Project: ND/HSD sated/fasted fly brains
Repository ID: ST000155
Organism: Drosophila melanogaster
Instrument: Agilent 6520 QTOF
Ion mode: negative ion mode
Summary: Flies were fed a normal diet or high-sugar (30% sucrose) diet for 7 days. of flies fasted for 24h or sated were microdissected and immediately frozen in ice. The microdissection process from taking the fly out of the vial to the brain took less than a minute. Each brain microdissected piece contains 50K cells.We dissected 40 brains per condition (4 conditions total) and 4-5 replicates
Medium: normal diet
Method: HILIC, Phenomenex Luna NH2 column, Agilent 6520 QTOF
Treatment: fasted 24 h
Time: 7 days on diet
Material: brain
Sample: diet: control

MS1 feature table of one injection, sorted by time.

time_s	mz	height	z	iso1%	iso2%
702	550.637	1.9e3	-	-	-
702	448.672	1.0e3	-	-	-
702	366.752	8.5e2	-	-	-
702	516.612	7.2e2	-	-	-
703	252.831	1.3e3	-	-	-
703	482.674	1.1e3	-	-	-
703	709.958	1.1e3	-	-	-
703	274.877	7.4e2	-	-	-
703	602.586	7.3e2	-	-	-
704	709.468	1.2e3	-	-	-
704	320.971	1.1e3	-	-	-
704	580.239	7.6e2	1	40	-
704	774.458	7.0e2	-	-	-
705	542.625	1.4e3	-	-	-
705	272.877	9.6e2	-	-	-
705	544.261	7.8e2	-	-	-
705	428.704	7.3e2	-	-	-
706	380.913	9.8e2	-	-	-
706	602.225	9.5e2	-	-	-
706	624.553	7.5e2	-	-	-
706	778.457	6.6e2	-	-	-
707	164.038	1.5e3	-	-	-
707	540.632	1.1e3	-	-	-
707	318.801	9.8e2	-	-	-
707	308.793	9.1e2	-	-	-
707	852.383	8.1e2	-	-	-
707	274.796	8.0e2	-	-	-
707	604.587	7.5e2	-	-	-
708	648.529	9.6e2	-	-	-
708	260.846	7.0e2	-	-	-
709	311.908	7.5e2	-	-	-
710	115.077	1.0e3	-	-	-
710	696.475	7.8e2	-	-	-
710	602.580	6.7e2	-	-	-
711	802.411	9.0e2	-	-	-
711	910.339	8.8e2	-	-	-
711	698.471	7.0e2	-	-	-
712	380.907	1.4e3	1	30	-
712	791.453	1.0e3	-	-	-
712	316.889	1.0e3	-	-	-
712	614.554	1.0e3	-	-	-
712	724.984	7.9e2	-	-	-
712	1032.247	7.5e2	-	-	-
713	329.923	2.0e3	-	-	-
713	338.933	1.1e3	-	-	-
713	1030.250	9.8e2	-	-	-
713	850.382	8.4e2	-	-	-
713	765.441	8.3e2	-	-	-
713	740.464	6.9e2	-	-	-
713	626.539	6.8e2	-	-	-
714	578.223	1.1e3	-	-	-
714	434.888	1.1e3	-	-	-
714	697.968	7.0e2	-	-	-
715	462.643	1.2e3	-	-	-
715	793.445	9.3e2	-	-	-
715	647.530	9.1e2	-	-	-
715	1026.257	8.9e2	-	-	-
715	649.521	8.0e2	-	-	-
715	966.301	8.0e2	1	55	-
715	764.446	6.7e2	-	-	-
716	968.000	1.5e3	-	-	-
716	508.623	1.5e3	-	-	-
716	624.541	1.3e3	-	-	-
716	972.293	1.2e3	-	-	-
716	120.039	1.0e3	-	-	-
716	284.774	1.0e3	-	-	-
716	789.465	9.7e2	-	-	-
716	600.207	9.5e2	-	-	-
716	706.992	9.3e2	-	-	-
716	619.546	9.1e2	-	-	-
716	912.338	9.0e2	1	59	-
716	542.250	8.1e2	-	-	-
716	1015.980	7.9e2	-	-	-
716	694.478	7.7e2	-	-	-
716	794.010	7.5e2	-	-	-
716	807.989	7.4e2	-	-	-
716	974.290	7.0e2	-	-	-
717	738.461	1.7e3	-	-	-
717	854.377	1.3e3	1	33	-
717	210.930	1.2e3	-	-	-
717	186.113	1.1e3	-	-	-
718	274.791	1.2e3	-	-	-
718	791.460	1.0e3	-	-	-
718	286.769	1.0e3	-	-	-
718	450.663	8.1e2	-	-	-
718	650.525	7.6e2	-	-	-
718	858.366	6.8e2	-	-	-
719	331.919	2.0e3	-	-	-
719	516.608	1.4e3	-	-	-
719	970.293	1.3e3	-	-	-
719	1028.252	1.1e3	-	-	-
719	697.464	9.1e2	1	65	-
719	692.483	8.7e2	-	-	-
719	522.598	8.6e2	-	-	-
719	214.835	8.2e2	-	-	-
719	440.871	6.7e2	-	-	-
720	734.465	1.7e3	-	-	-
720	812.391	1.7e3	-	-	-
720	1034.991	1.4e3	1	28	-
720	580.557	1.3e3	-	-	-
720	132.920	1.1e3	-	-	-
720	824.397	8.8e2	1	74	-
720	311.910	8.7e2	-	-	-
720	214.915	7.9e2	-	-	-
720	249.035	7.8e2	-	-	-
721	208.933	2.1e3	-	-	-
721	790.427	2.0e3	-	-	-
721	808.398	1.4e3	-	-	-
721	286.912	1.3e3	-	-	-
721	336.898	1.2e3	-	-	-
721	332.750	1.1e3	-	-	-
721	648.523	9.2e2	-	-	-
721	249.032	8.1e2	-	-	-
722	566.581	2.1e3	-	-	-
722	518.605	1.8e3	-	-	-
722	520.602	1.6e3	-	-	-
722	810.396	1.6e3	-	-	-
722	198.959	1.3e3	-	-	-
722	682.499	1.2e3	-	-	-
722	814.389	1.0e3	-	-	-
722	806.399	9.6e2	-	-	-
722	649.529	9.3e2	-	-	-
722	390.709	8.8e2	-	-	-
722	737.457	7.5e2	-	-	-
722	282.776	6.7e2	-	-	-
723	460.646	1.7e3	-	-	-
723	674.509	1.6e3	-	-	-
723	574.566	1.6e3	-	-	-
723	458.649	1.4e3	-	-	-
723	636.519	9.7e2	-	-	-
723	732.468	9.3e2	-	-	-
723	646.533	7.3e2	-	-	-
724	852.382	1.4e3	1	38	-
724	96.922	1.4e3	-	-	-
724	634.522	1.4e3	-	-	-
724	968.297	1.3e3	-	-	-
724	740.455	9.7e2	-	-	-
724	914.333	9.3e2	-	-	-
724	856.380	9.2e2	-	-	-
724	826.389	6.7e2	-	-	-
725	787.469	7.7e2	-	-	-
726	424.711	1.3e3	-	-	-
726	426.707	1.1e3	-	-	-
726	186.043	1.1e3	-	-	-
726	272.880	9.0e2	-	-	-
726	540.228	6.9e2	-	-	-
727	550.635	2.1e3	-	-	-
727	492.676	2.0e3	-	-	-
727	374.764	1.7e3	-	-	-
727	608.596	1.7e3	-	-	-
727	434.721	1.6e3	-	-	-
727	488.684	1.5e3	-	-	-
727	606.600	1.4e3	-	-	-
727	472.716	1.4e3	-	-	-
727	474.714	1.3e3	-	-	-
727	318.804	1.3e3	-	-	-
727	372.770	1.2e3	-	-	-
727	532.674	1.1e3	-	-	-
728	146.982	2.0e3	-	-	-
728	432.725	1.9e3	-	-	-
728	200.889	1.5e3	-	-	-
728	260.844	1.4e3	-	-	-
728	430.724	1.2e3	-	-	-
728	316.885	1.1e3	-	-	-
728	340.930	1.1e3	-	-	-
728	536.693	1.1e3	-	-	-
728	274.879	1.0e3	-	-	-
728	148.979	9.3e2	-	-	-
728	298.843	9.0e2	-	-	-
729	338.933	1.7e3	-	-	-
729	282.893	1.5e3	-	-	-
729	364.813	1.4e3	-	-	-
729	374.770	1.2e3	-	-	-
729	478.737	1.2e3	-	-	-
729	462.765	1.2e3	-	-	-
729	256.926	1.2e3	-	-	-
729	338.854	1.1e3	-	-	-
729	356.805	1.1e3	-	-	-
729	282.973	8.8e2	-	-	-
729	422.847	8.1e2	-	-	-
729	340.851	7.8e2	-	-	-
729	200.968	7.3e2	-	-	-
729	171.136	6.8e2	-	-	-
730	364.894	2.0e3	-	-	-
730	238.883	1.8e3	-	-	-
730	296.925	1.6e3	-	-	-
730	420.778	1.5e3	-	-	-
730	362.814	1.4e3	-	-	-
730	306.852	1.4e3	-	-	-
730	526.901	1.3e3	-	-	-
730	240.880	1.3e3	-	-	-
730	180.926	1.2e3	-	-	-
730	420.853	1.1e3	-	-	-
730	94.981	1.0e3	-	-	-
730	320.893	9.8e2	-	-	-
730	462.843	9.3e2	-	-	-
730	502.858	9.0e2	-	-	-
730	288.903	8.8e2	-	-	-
730	378.848	8.5e2	-	-	-
730	346.930	8.1e2	-	-	-
731	388.028	1.4e3	-	-	-
731	224.934	1.4e3	-	-	-
731	410.818	1.4e3	-	-	-
731	420.934	1.3e3	-	-	-
731	402.893	1.3e3	-	-	-
731	364.974	1.2e3	-	-	-
731	296.847	1.0e3	-	-	-
731	460.933	9.8e2	-	-	-
731	470.776	9.7e2	-	-	-
731	283.266	8.2e2	-	-	-
731	508.776	8.2e2	-	-	-
731	396.814	7.8e2	-	-	-
731	528.900	7.5e2	-	-	-
732	262.929	2.1e3	-	-	-
732	246.896	2.1e3	-	-	-
732	550.944	1.8e3	-	-	-
732	306.937	1.8e3	-	-	-
732	516.950	1.1e3	-	-	-
732	344.849	1.0e3	-	-	-
732	468.780	9.7e2	-	-	-
732	292.893	9.6e2	-	-	-
732	230.915	9.2e2	-	-	-
732	294.901	9.1e2	-	-	-
732	404.804	9.1e2	-	-	-
732	136.936	9.1e2	-	-	-
732	446.973	8.1e2	-	-	-
733	188.938	2.0e3	-	-	-
733	574.989	1.9e3	-	-	-
733	352.861	1.8e3	-	-	-
733	508.941	1.7e3	-	-	-
733	258.982	1.2e3	-	-	-
733	470.939	1.1e3	-	-	-
733	404.967	8.9e2	-	-	-
734	486.892	1.1e3	-	-	-
739	238.888	1.5e3	-	-	-
739	364.976	1.1e3	-	-	-
739	468.782	1.1e3	-	-	-
739	470.939	1.0e3	-	-	-
739	484.977	1.0e3	-	-	-
739	691.976	9.5e2	-	-	-
739	388.856	7.7e2	-	-	-
739	710.472	7.0e2	-	-	-
740	306.936	1.8e3	-	-	-
740	492.903	1.6e3	-	-	-
740	127.001	1.6e3	-	-	-
740	296.924	1.3e3	-	-	-
740	364.893	1.3e3	-	-	-
740	282.892	1.1e3	-	-	-
740	224.021	8.1e2	-	-	-
740	548.950	7.2e2	-	-	-
740	182.923	7.0e2	-	-	-
740	574.751	6.8e2	-	-	-
741	328.900	2.0e3	-	-	-
741	574.991	1.8e3	1	25	-
741	180.935	1.1e3	-	-	-
741	426.849	9.8e2	-	-	-
741	240.883	8.8e2	-	-	-
741	614.973	8.3e2	-	-	-
742	280.895	1.8e3	-	-	-
742	344.853	1.3e3	-	-	-
742	468.854	1.0e3	-	-	-
742	598.950	1.0e3	-	-	-
742	446.895	8.2e2	-	-	-
742	288.895	7.1e2	-	-	-
742	338.853	6.6e2	-	-	-
743	248.972	2.0e3	-	-	-
743	388.940	1.6e3	-	-	-
743	526.898	1.1e3	-	-	-
743	412.820	9.3e2	-	-	-
743	460.829	7.4e2	-	-	-
744	410.822	1.5e3	-	-	-
744	402.896	1.2e3	-	-	-
744	386.856	1.0e3	-	-	-
744	362.817	9.8e2	-	-	-
745	574.901	9.7e2	-	-	-
745	208.934	8.7e2	-	-	-
745	227.199	7.6e2	-	-	-
745	396.963	7.6e2	-	-	-
746	504.993	8.4e2	-	-	-
746	452.815	7.0e2	-	-	-
747	180.930	1.3e3	-	-	-
747	411.988	1.1e3	-	-	-
747	320.898	1.1e3	-	-	-
747	346.929	1.1e3	-	-	-
747	450.820	1.1e3	-	-	-
747	492.817	9.3e2	-	-	-
747	412.899	8.0e2	-	-	-
747	710.963	7.4e2	-	-	-
747	656.994	7.2e2	-	-	-
747	360.988	7.1e2	-	-	-
748	516.950	1.8e3	-	-	-
748	143.021	1.2e3	-	-	-
748	238.963	1.2e3	-	-	-
748	338.931	1.2e3	-	-	-
748	368.892	1.1e3	-	-	-
748	346.017	1.1e3	-	-	-
748	516.783	1.0e3	-	-	-
748	568.860	7.2e2	-	-	-
749	354.858	1.2e3	-	-	-
749	450.899	1.1e3	-	-	-
749	264.926	1.1e3	-	-	-
749	590.943	8.5e2	-	-	-
749	494.900	7.9e2	-	-	-
749	556.938	7.9e2	-	-	-
750	255.232	1.8e3	-	-	-
750	183.004	1.2e3	-	-	-
750	256.928	1.1e3	-	-	-
750	256.849	1.1e3	-	-	-
750	386.849	1.0e3	-	-	-
750	248.893	9.7e2	-	-	-
751	99.006	1.6e3	-	-	-
751	338.926	1.1e3	-	-	-
751	402.903	1.0e3	-	-	-
752	334.895	1.6e3	-	-	-
752	306.024	1.2e3	-	-	-
752	458.827	1.1e3	-	-	-
752	534.808	1.1e3	-	-	-
752	411.989	1.0e3	-	-	-
752	458.903	8.8e2	-	-	-
752	564.798	8.5e2	-	-	-
752	614.974	7.9e2	-	-	-
752	282.895	7.0e2	-	-	-
753	594.798	8.4e2	-	-	-
753	285.099	7.9e2	-	-	-
754	286.897	2.0e3	-	-	-
754	474.937	1.5e3	-	-	-
754	330.898	8.1e2	-	-	-
755	254.961	2.0e3	-	-	-
755	258.986	1.9e3	-	-	-
755	392.935	1.8e3	-	-	-
755	128.035	1.5e3	-	-	-
755	164.976	1.3e3	-	-	-
755	388.027	1.0e3	-	-	-
755	556.797	9.3e2	-	-	-
755	248.896	9.2e2	-	-	-
755	562.798	7.2e2	-	-	-
756	262.936	1.7e3	-	-	-
756	392.856	1.4e3	-	-	-
756	176.044	1.4e3	-	-	-
756	376.905	1.1e3	-	-	-
757	344.943	2.1e3	-	-	-
757	358.943	1.9e3	-	-	-
757	177.983	1.5e3	-	-	-
757	306.028	9.6e2	-	-	-
757	466.951	8.9e2	-	-	-
757	288.968	8.9e2	-	-	-
757	416.841	7.0e2	-	-	-
757	522.948	6.9e2	-	-	-
758	509.016	1.3e3	-	-	-
758	362.900	1.2e3	-	-	-
758	508.948	1.1e3	-	-	-
758	422.990	1.1e3	-	-	-
758	594.803	7.8e2	-	-	-
759	380.926	1.0e3	-	-	-
760	286.902	1.8e3	-	-	-
760	136.936	1.5e3	-	-	-
760	283.264	1.0e3	-	-	-
761	434.858	1.3e3	-	-	-
761	115.076	7.6e2	-	-	-
762	506.832	8.4e2	-	-	-
762	540.827	8.2e2	-	-	-
762	336.955	7.9e2	-	-	-
762	490.914	6.9e2	-	-	-
763	534.810	1.2e3	-	-	-
763	256.920	9.0e2	-	-	-
763	428.847	7.7e2	-	-	-
763	394.854	7.7e2	-	-	-
764	640.783	7.0e2	-	-	-
764	408.906	6.8e2	-	-	-
765	376.904	1.2e3	-	-	-
765	180.941	1.1e3	-	-	-
765	156.985	8.5e2	-	-	-
765	983.994	6.9e2	-	-	-
766	440.947	1.4e3	-	-	-
766	469.024	1.0e3	-	-	-
766	540.818	9.0e2	-	-	-
766	346.927	7.0e2	-	-	-
766	158.950	6.9e2	-	-	-
767	330.989	6.9e2	-	-	-
768	354.860	1.0e3	-	-	-
768	326.907	9.3e2	-	-	-
768	171.137	7.6e2	-	-	-
768	402.990	7.0e2	-	-	-
769	302.949	1.6e3	-	-	-
769	222.930	1.6e3	-	-	-
769	238.958	1.2e3	-	-	-
769	450.828	9.7e2	-	-	-
769	612.800	9.4e2	-	-	-
769	562.805	9.4e2	-	-	-
769	522.805	7.6e2	-	-	-
769	824.727	7.1e2	-	-	-
770	94.981	1.9e3	-	-	-
770	230.922	1.4e3	-	-	-
770	384.950	1.3e3	-	-	-
770	193.053	8.1e2	-	-	-
770	360.983	7.6e2	-	-	-
771	256.927	7.3e2	-	-	-
771	436.862	6.8e2	-	-	-
772	238.959	1.1e3	-	-	-
772	304.864	7.1e2	-	-	-
